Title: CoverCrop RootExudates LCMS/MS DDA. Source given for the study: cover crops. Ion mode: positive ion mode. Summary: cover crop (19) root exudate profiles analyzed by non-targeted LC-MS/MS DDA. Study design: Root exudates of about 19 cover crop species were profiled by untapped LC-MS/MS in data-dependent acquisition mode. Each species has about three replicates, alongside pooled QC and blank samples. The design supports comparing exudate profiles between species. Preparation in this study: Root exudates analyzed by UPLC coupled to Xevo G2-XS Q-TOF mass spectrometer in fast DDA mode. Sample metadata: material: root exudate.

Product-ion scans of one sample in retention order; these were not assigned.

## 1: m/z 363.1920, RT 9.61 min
M/Z	341.213	341.200	293.142	277.093	271.141	271.129	259.082	233.073	189.045	183.082
norm. int.	39	34	68	36	42	42	32	100	38	29

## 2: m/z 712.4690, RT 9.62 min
M/Z	692.336	601.339	579.520	488.336	471.924	435.171	412.384	366.238	344.112	304.056
norm. int.	100	69	58	79	58	51	55	56	71	62

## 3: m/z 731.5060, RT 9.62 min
M/Z	665.440	177.121	177.114	175.095	141.160	133.095	133.085	117.094	89.060	85.107
norm. int.	9	19	40	17	21	16	100	21	56	8

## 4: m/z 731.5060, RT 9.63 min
M/Z	273.239	221.135	177.113	141.165	133.087	131.069	131.059	117.090	89.060	85.103
norm. int.	9	8	47	8	100	9	6	16	42	12

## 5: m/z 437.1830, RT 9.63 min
M/Z	420.682	419.154	375.165	340.156	337.058	297.187	220.098	168.141	154.055	100.041
norm. int.	56	80	62	55	100	80	89	56	75	95

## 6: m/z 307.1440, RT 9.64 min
M/Z	291.132	290.108	278.188	189.166	187.167	136.938	121.107	112.077	93.066	89.061
norm. int.	40	59	33	72	59	33	100	34	42	38

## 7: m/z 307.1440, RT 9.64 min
M/Z	293.051	257.231	250.165	247.167	224.179	185.034	156.889	135.121	123.091	120.026
norm. int.	62	77	80	66	62	62	83	100	81	85

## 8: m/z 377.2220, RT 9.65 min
M/Z	337.248	331.175	307.343	239.143	217.094	160.119	155.057	144.079	130.077	107.052
norm. int.	41	52	29	27	66	32	63	100	45	60

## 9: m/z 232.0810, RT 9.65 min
M/Z	155.074	155.065	154.066	128.068	128.060	128.049	127.055
norm. int.	4	6	100	5	10	18	30

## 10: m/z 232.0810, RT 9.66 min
M/Z	155.076	155.068	154.065	129.072	129.061	128.064	128.050	127.054
norm. int.	4	4	100	3	6	7	24	37

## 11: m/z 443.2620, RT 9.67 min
M/Z	443.263	410.248	403.231	397.275	287.179	217.115	163.111	89.067	89.061	85.103
norm. int.	32	87	38	44	43	30	35	36	100	49

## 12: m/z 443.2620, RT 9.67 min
M/Z	443.260	419.239	206.124	144.075	141.169	133.086	97.102	89.067	89.058	85.099
norm. int.	94	33	50	77	46	100	28	66	58	49

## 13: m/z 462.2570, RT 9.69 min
M/Z	321.175	317.092	218.060	146.091	133.086	124.078	102.068	102.063	89.062	73.031
norm. int.	8	9	8	12	100	15	24	10	45	8

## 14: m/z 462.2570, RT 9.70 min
M/Z	462.259	427.269	261.042	177.111	133.087	124.082	117.093	102.066	89.067	89.060
norm. int.	12	12	17	16	100	13	15	28	15	34

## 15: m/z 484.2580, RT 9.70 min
M/Z	466.241	462.266	440.753	440.249	155.103	146.091	133.086	102.070	89.057	80.055
norm. int.	23	41	24	32	24	19	100	35	49	32

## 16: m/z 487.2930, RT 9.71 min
M/Z	365.170	365.146	211.108	144.078	135.090	133.088	121.096	89.062	87.045	85.102
norm. int.	35	100	13	27	14	72	13	55	16	15

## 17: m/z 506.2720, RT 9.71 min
M/Z	484.280	476.809	440.251	424.166	424.150	177.113	133.088	124.078	89.066	89.061
norm. int.	50	28	18	19	35	17	100	19	32	76

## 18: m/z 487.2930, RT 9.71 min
M/Z	390.136	365.148	365.121	309.211	283.091	221.139	175.101	166.087	133.088	89.059
norm. int.	14	100	17	20	18	20	18	16	17	52

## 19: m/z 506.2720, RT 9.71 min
M/Z	484.777	484.278	424.147	177.112	155.099	133.091	133.085	124.080	102.071	89.060
norm. int.	28	77	40	34	85	60	79	34	35	100

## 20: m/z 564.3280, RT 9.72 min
M/Z	564.347
norm. int.	100

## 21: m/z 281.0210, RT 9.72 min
M/Z	265.020	264.177	259.000	249.007	248.987	235.124	210.132	182.105	155.089	117.077
norm. int.	100	48	47	33	52	32	61	32	61	37

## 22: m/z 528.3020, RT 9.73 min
M/Z	506.812	484.803	365.147	177.123	155.109	133.092	133.084	124.081	102.066	89.060
norm. int.	28	56	26	21	22	100	54	21	34	62

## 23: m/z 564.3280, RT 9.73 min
M/Z	564.347
norm. int.	100

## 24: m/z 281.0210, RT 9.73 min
M/Z	265.035	265.022	239.098	225.169	210.130	134.099	105.074	95.084	83.092	81.072
norm. int.	54	100	53	41	52	47	45	64	58	56

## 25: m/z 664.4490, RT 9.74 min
M/Z	648.440	647.440	321.244	277.224	277.212	177.114	175.097	165.092	133.086	89.059
norm. int.	30	100	27	37	42	44	17	19	95	23

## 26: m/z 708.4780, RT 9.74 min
M/Z	692.474	691.465	579.339	321.246	277.217	177.119	177.109	133.086	131.072	89.060
norm. int.	27	100	21	24	61	21	20	93	23	26

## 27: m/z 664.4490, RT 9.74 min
M/Z	648.443	647.438	535.313	321.242	278.225	277.217	233.191	177.112	133.087	89.059
norm. int.	24	74	17	21	15	62	17	44	100	25

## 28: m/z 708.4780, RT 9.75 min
M/Z	692.467	691.466	277.225	277.215	221.141	177.113	175.097	133.087	131.071	89.060
norm. int.	24	100	21	52	14	44	15	95	14	18

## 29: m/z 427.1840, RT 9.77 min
M/Z	229.035	223.092	220.130	210.097	210.085	166.064	130.099	123.042	123.036	110.037
norm. int.	10	15	9	16	100	14	10	24	19	20

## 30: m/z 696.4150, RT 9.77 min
M/Z	399.174	391.921
norm. int.	100	78

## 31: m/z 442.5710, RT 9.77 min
M/Z	402.189	395.289	395.253	374.271	217.165	215.180	137.135	89.064	85.033	57.070
norm. int.	100	28	33	40	43	37	31	36	27	45

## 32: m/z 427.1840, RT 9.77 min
M/Z	338.208	309.132	281.139	269.204	256.263	254.056	252.906	241.208	236.110	210.089
norm. int.	9	32	10	14	14	16	15	17	11	100

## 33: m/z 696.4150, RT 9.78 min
M/Z	696.866	696.519	696.425
norm. int.	1	1	100

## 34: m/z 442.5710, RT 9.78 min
M/Z	408.278	401.188	384.234	382.196	331.198	315.162	249.154	217.179	157.040	93.076
norm. int.	43	100	53	43	45	57	47	47	62	57

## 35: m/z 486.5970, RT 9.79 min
M/Z	464.751	456.272	443.252	371.166	365.176	365.144	259.239	259.044	191.092	149.030
norm. int.	8	7	7	11	11	100	6	8	9	7

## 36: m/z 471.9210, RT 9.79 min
M/Z	455.229	413.206	399.181	391.205	391.190	390.203	390.184	349.181	325.222	136.124
norm. int.	25	22	33	51	62	100	61	22	41	26

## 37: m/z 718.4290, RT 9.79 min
M/Z	712.065	678.372	621.922	612.252	560.354	371.161	221.141	155.103	102.064	89.058
norm. int.	100	44	68	43	100	48	45	60	54	44

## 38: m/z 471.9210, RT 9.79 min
M/Z	391.196	390.194	349.176	349.160	266.082	263.205	231.066	163.107	121.064	89.063
norm. int.	38	100	40	26	12	16	10	13	12	12

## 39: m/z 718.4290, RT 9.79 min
M/Z	718.439	655.952	649.320	636.970	604.846	545.309	371.178	335.289	221.144	174.054
norm. int.	100	1	2	1	1	2	1	1	1	2

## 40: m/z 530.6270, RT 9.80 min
M/Z	516.317	508.863	508.784	508.268	409.772	371.168	371.147	188.815	133.086	125.060
norm. int.	86	59	81	83	78	87	68	100	95	62

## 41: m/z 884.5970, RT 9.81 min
M/Z	884.600	868.577	867.617	867.569	398.268	278.216	277.218	235.130	173.125	133.089
norm. int.	100	7	2	14	2	2	3	3	3	6

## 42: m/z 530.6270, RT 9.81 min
M/Z	512.423	508.784	486.973	464.770	418.275	412.152	407.190	366.150	325.215	315.190
norm. int.	24	21	100	48	40	24	25	29	22	23

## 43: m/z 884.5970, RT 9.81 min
M/Z	884.598	868.570	867.617	867.556	801.348	409.311	277.219	177.115	175.102	89.059
norm. int.	100	9	3	13	4	4	6	5	4	4

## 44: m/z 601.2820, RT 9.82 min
M/Z	497.254	477.322	476.087	315.157	309.138	278.058	210.087	127.068	123.044	110.032
norm. int.	21	14	7	7	16	7	100	6	12	7

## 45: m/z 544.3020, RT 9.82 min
M/Z	516.280	514.936	509.358	450.114	447.833	432.685	356.198	314.236	298.182	247.110
norm. int.	61	68	59	59	80	100	51	90	63	66

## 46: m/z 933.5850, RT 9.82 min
M/Z	933.576	916.971	811.439	709.316	660.371	651.414	640.271	566.432	323.191	89.064
norm. int.	100	1	2	1	1	2	2	2	2	1

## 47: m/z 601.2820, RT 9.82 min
M/Z	501.250	333.172	309.141	309.128	224.164	211.095	210.095	210.085	165.144	133.090
norm. int.	9	9	12	10	12	10	28	100	9	12

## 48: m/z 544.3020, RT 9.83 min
M/Z	526.341	468.230	453.800	426.241	376.149	321.185	240.275	190.936	180.178	100.113
norm. int.	52	81	50	47	100	88	55	48	48	67

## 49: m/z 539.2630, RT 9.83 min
M/Z	522.410	505.353	456.771	455.186	314.139	235.156	235.137	233.185	221.146	102.073
norm. int.	97	85	64	58	86	56	56	100	98	80

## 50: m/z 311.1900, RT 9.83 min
M/Z	295.150	294.147	281.055	279.122	269.145	265.119	265.108	237.079	207.139	169.170
norm. int.	100	97	52	58	47	35	43	42	39	38

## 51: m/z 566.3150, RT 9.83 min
M/Z	549.367	548.262	546.061	466.212	443.811	439.270	354.259	269.049	207.069	158.914
norm. int.	79	91	100	68	61	81	67	60	72	89

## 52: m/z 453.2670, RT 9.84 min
M/Z	413.193	372.174	372.160	371.167	366.087	327.765	320.014	289.063	277.193	229.044
norm. int.	4	24	9	100	5	11	5	5	5	4

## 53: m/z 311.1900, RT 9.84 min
M/Z	311.190	294.147	279.112	266.126	265.104	251.100	225.088	187.076	177.097	91.055
norm. int.	32	54	100	80	44	41	51	39	44	36

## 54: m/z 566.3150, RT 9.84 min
M/Z	525.330	525.267	523.270	442.799	383.168	343.219	342.168	259.117	219.032	105.080
norm. int.	94	83	96	96	74	83	74	100	96	78

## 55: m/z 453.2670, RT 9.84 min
M/Z	427.238	372.180	372.168	371.174	371.157	339.151	332.175	331.129	327.150	244.180
norm. int.	9	10	23	99	100	10	13	8	14	8

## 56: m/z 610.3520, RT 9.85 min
M/Z	610.360	470.375	470.356	469.353	200.130	157.087	83.088
norm. int.	73	3	17	100	2	8	2

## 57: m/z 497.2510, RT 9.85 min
M/Z	400.030	371.162	365.227	327.122	292.238	262.058	244.177	215.056	207.065	89.059
norm. int.	40	84	35	46	40	46	36	100	68	51

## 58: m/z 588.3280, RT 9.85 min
M/Z	548.198	535.789	510.182	490.577	459.344	422.184	357.326	289.222	173.122	100.118
norm. int.	45	57	45	43	70	100	57	97	48	45

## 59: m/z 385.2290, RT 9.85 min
M/Z	348.176	345.141	328.257	271.028	259.018	194.132	193.197	153.057	107.084	91.060
norm. int.	67	49	52	100	44	51	37	40	53	48

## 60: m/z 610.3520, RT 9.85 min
M/Z	610.360	470.383	470.358	469.353	239.248	231.129	213.113	157.086
norm. int.	71	2	24	100	2	3	2	5
